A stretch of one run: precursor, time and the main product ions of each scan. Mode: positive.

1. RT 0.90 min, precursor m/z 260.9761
250.977 5
242.951 4
241.999 2
232.966 4
219.985 3
218.984 100
200.973 10
190.989 34
183.017 3
172.978 2
165.007 11
162.994 11
155.022 4
153.009 5
137.012 9
134.999 8

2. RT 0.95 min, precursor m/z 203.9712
203.972 15
193.987 100
192.986 9
191.990 4
175.977 8
165.992 47
164.991 8
163.995 4
156.008 27
155.007 7
154.010 3
147.982 3
137.997 36
136.996 10
136.000 4
119.987 3

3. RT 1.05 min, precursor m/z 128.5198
123.040 3
123.013 3
118.034 2
111.009 8
110.008 38
106.004 20
105.003 100
101.025 16
100.024 76
87.993 10
86.993 54
83.015 10
82.014 53

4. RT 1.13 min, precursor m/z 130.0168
130.017 59
125.037 2
125.011 30
120.033 35
112.006 3
107.001 100
106.004 3
102.022 84
100.025 4
88.991 20
84.012 8
70.980 7

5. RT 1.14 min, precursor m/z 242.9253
225.109 13
219.985 100
218.984 10
207.099 2
201.974 7
195.099 9
191.990 30
190.989 5
174.938 2
163.995 9
154.010 5
136.000 6
127.073 10
106.951 31

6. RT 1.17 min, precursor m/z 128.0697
128.069 100
123.014 7
118.035 21
111.050 2
110.009 13
105.004 57
100.025 82
86.993 59
86.055 35
86.048 25
85.051 30
82.014 36

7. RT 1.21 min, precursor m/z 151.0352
146.030 24
134.046 2
133.035 100
131.019 2
128.019 88
123.014 9
121.035 19
118.035 26
115.024 5
112.985 3
110.009 6
109.051 72
105.004 37
103.024 35
100.025 57
94.975 4
86.993 17
85.014 5
84.056 3
82.014 10
76.965 2

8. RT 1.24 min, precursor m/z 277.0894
277.089 20
234.978 3
216.966 2
197.015 5
193.094 4
172.116 2
172.097 5
155.090 2
155.022 3
154.086 8
151.073 11
140.068 11
139.073 100
137.012 4
127.073 20
101.004 6
97.052 2

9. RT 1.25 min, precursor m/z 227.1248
227.125 72
209.114 6
195.099 100
185.014 7
181.083 3
177.088 4
167.003 37
165.088 6
165.007 10
157.019 8
155.022 2
148.993 3
139.073 20
139.009 19
137.012 6
127.073 3
120.998 2
84.081 4

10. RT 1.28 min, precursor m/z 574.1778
541.209 2
499.068 2
443.116 3
441.120 8
366.109 59
365.105 37
353.096 2
323.083 3
293.072 15
292.070 6
269.072 6
268.070 7
252.057 6
251.062 24
250.059 25
233.065 57
232.061 100
210.079 3
204.056 8
203.053 17
186.046 3
185.042 10
144.993 8
140.070 2
128.107 2

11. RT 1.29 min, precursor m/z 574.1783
499.068 5
457.098 4
443.116 4
441.121 8
424.989 4
366.109 65
365.106 46
324.005 4
323.084 8
293.072 21
292.071 9
269.072 7
268.070 8
252.056 8
251.061 25
250.081 3
250.059 39
233.065 68
232.061 100
214.003 4
210.080 4
204.057 8
203.052 18
185.043 9
180.167 3
144.994 10
140.071 6
100.076 4
87.948 3

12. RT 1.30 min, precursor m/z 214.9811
214.981 10
172.988 98
157.965 8
154.978 100
139.954 13
136.967 6
121.944 4

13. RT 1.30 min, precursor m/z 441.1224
441.121 98
268.070 20
250.059 78
232.061 100
217.056 6
199.045 5
179.022 6
159.050 3
144.993 7
128.107 2

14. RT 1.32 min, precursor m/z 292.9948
232.992 74
214.981 83
172.988 93
157.965 3
154.978 100
139.954 5
136.967 8

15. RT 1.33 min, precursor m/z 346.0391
310.063 43
304.046 5
286.036 6
268.070 23
250.059 100
232.047 3

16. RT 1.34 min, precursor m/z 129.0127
108.016 100
101.005 10
100.001 9
99.011 33
92.993 2
90.996 2

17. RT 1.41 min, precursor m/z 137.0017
125.011 4
120.002 9
119.035 2
116.005 100
110.035 2
108.995 7
108.017 6
107.990 3
107.000 29
97.995 2
95.009 23
86.004 79
79.022 6
76.999 22

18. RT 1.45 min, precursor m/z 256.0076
256.008 3
232.992 45
220.955 2
214.981 42
196.004 2
195.937 3
195.920 2
172.989 100
160.952 3
158.954 2
157.965 7
154.978 62
139.954 4
78.014 2

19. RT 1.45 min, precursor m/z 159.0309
118.002 2
117.003 5
116.006 3
81.018 92
79.022 100

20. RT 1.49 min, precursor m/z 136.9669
125.011 4
120.002 11
119.035 2
116.005 100
110.996 2
110.035 3
108.995 7
107.990 3
107.000 29
97.995 3
95.009 22
86.004 80
79.022 6
76.999 21

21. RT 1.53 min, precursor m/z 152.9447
150.951 12
141.017 3
138.952 3
135.092 8
129.049 3
123.009 3
116.005 4
111.039 3
110.047 3
110.036 2
110.014 2
93.037 3
92.942 3
90.949 3
79.022 46
74.932 100
72.938 2

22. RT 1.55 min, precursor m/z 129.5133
112.013 3
109.015 37
108.017 100
101.005 19
100.999 2
100.010 8
100.001 10
99.011 24
92.000 2
90.996 2

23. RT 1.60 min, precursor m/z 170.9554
170.955 2
139.073 100
127.073 22
97.051 7
74.932 7

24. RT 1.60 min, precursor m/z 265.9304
265.930 11
235.920 4
228.944 2
217.910 2
205.927 56
203.931 12
188.925 12
187.917 11
186.928 3
175.917 3
172.893 13
170.914 3
157.906 2
154.883 4
140.078 43
140.068 8
139.073 84
128.922 2
128.076 37
128.070 24
128.057 13
127.073 100
97.051 3
85.052 3
79.022 13
78.014 26
71.930 3

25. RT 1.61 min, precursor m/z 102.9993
103.000 19
86.097 100
75.100 5

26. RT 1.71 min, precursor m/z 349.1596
349.158 6
223.094 81
211.094 100
193.083 7
165.088 10
153.089 4
139.073 36
127.073 3
85.029 6

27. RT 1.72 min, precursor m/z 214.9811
214.981 10
172.988 100
157.965 11
154.978 75
139.954 9
136.967 3

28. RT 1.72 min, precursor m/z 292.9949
256.008 4
232.992 67
214.981 73
172.988 100
157.965 5
154.978 76
139.954 3
136.966 4

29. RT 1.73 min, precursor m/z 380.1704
362.216 3
258.284 2
242.107 8
241.103 6
210.079 15
171.099 40
139.073 100
127.073 6
126.066 4

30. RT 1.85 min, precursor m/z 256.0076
256.007 3
232.992 59
214.981 49
196.095 4
196.005 2
195.936 3
172.989 100
157.965 6
154.978 59
139.955 3
136.968 2

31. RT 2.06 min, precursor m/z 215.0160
215.015 3
196.004 3
177.994 3
172.988 100
157.965 12
154.978 74
139.954 8
136.967 2
70.066 6

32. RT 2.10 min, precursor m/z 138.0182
138.019 3
120.045 6
117.022 4
110.061 4
108.017 100
101.006 4
100.001 4
99.012 4
96.045 11

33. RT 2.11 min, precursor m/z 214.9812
214.981 10
196.005 3
177.994 2
172.988 100
157.965 12
154.978 75
139.954 9
136.967 2

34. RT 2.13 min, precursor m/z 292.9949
256.008 3
232.992 62
214.981 66
196.004 2
172.988 100
157.965 5
154.978 73
139.954 3
136.966 3

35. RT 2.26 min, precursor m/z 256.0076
256.008 3
232.992 53
214.981 46
196.004 3
172.989 100
157.965 6
156.150 3
154.978 60
139.954 3
85.077 4

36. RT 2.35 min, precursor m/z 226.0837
226.087 13
204.936 8
198.074 8
184.170 8
184.019 26
183.019 8
166.123 12
166.008 100
165.007 21
156.024 25
155.023 7
139.073 8
138.012 44
137.012 11
88.077 6
74.946 6

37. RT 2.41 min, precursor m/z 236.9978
237.001 31
219.098 3
219.065 3
218.974 5
205.083 22
194.957 2
191.103 3
190.993 3
190.962 2
188.057 4
177.088 3
176.984 24
174.986 9
163.061 29
161.959 2
158.972 8
156.988 7
156.975 5
150.054 3
147.003 15
146.060 14
139.073 10
132.987 100
131.008 5
127.073 6
107.086 3
103.014 25
101.132 2
80.921 3

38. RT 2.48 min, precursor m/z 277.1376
277.139 8
234.914 5
216.938 4
216.904 3
187.079 2
186.112 2
169.069 3
151.073 6
145.069 3
144.066 3
139.073 100
139.059 15
138.055 11
127.073 10
127.059 3
126.055 2
120.878 5

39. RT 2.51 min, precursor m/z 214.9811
214.982 8
196.005 3
177.994 2
172.988 100
157.965 11
154.978 71
139.954 10
136.966 2
116.071 6
72.081 3

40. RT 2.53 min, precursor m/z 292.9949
256.007 4
232.992 60
232.916 3
214.981 63
205.038 3
196.004 2
177.043 2
172.988 100
157.965 4
155.021 3
154.978 70
139.954 2
137.012 4
136.967 3
127.073 2

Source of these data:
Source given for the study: Streptomyces
Acquired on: Q Exactive
Sample: extract: methanol
Study: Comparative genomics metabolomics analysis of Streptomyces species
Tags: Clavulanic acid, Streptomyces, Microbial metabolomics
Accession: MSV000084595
